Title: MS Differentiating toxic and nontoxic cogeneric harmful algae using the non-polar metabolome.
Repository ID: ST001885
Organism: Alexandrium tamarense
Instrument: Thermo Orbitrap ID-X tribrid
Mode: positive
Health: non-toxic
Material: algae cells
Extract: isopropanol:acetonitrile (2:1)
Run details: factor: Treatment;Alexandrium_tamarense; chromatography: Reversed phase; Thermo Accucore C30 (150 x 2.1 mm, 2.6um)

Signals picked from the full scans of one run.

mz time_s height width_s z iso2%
727.638 490 3.8e6 6 - -
1383.221 490 4.9e7 4 1 46
1503.333 490 9.1e6 4 1 52
1048.833 491 1.9e7 5 1 29
1388.176 491 1.3e7 4 1 -
705.582 491 1.9e7 7 1 10
954.791 494 6.1e6 4 1 22
872.770 495 7.0e7 5 1 15
943.852 495 4.3e6 6 1 10
956.864 495 4.3e6 5 1 24
1751.507 496 6.4e6 4 1 80
1675.476 496 5.4e6 4 1 67
846.755 497 2.9e8 5 1 17
922.786 497 1.8e8 5 1 20
916.833 497 3.9e7 4 1 22
930.848 497 1.9e7 5 1 19
992.864 497 1.4e7 5 1 24
1725.491 497 1.1e7 4 1 73
851.710 497 8.1e6 7 1 21
1006.880 497 7.8e6 5 1 27
942.848 497 6.3e6 6 - -
927.741 497 4.7e6 8 - -
1801.522 497 4.6e6 3 1 96
874.786 497 3.6e6 5 1 32
896.770 497 4.0e8 4 1 21
966.848 497 3.9e7 4 1 22
980.864 497 2.1e7 4 1 23
1775.507 497 6.8e6 3 1 75
901.725 499 1.0e7 7 1 21
974.817 501 4.7e6 4 1 24
948.802 502 1.3e7 4 1 21
924.802 505 5.2e6 4 1 20
1000.833 505 4.0e6 4 1 28
872.770 506 6.6e6 4 1 17
898.786 506 5.7e6 4 1 19
1627.476 508 9.2e6 4 1 78
850.786 508 4.9e6 4 1 20
822.755 509 2.3e8 4 1 17
892.833 509 2.5e7 4 1 20
906.849 509 1.6e7 4 1 20
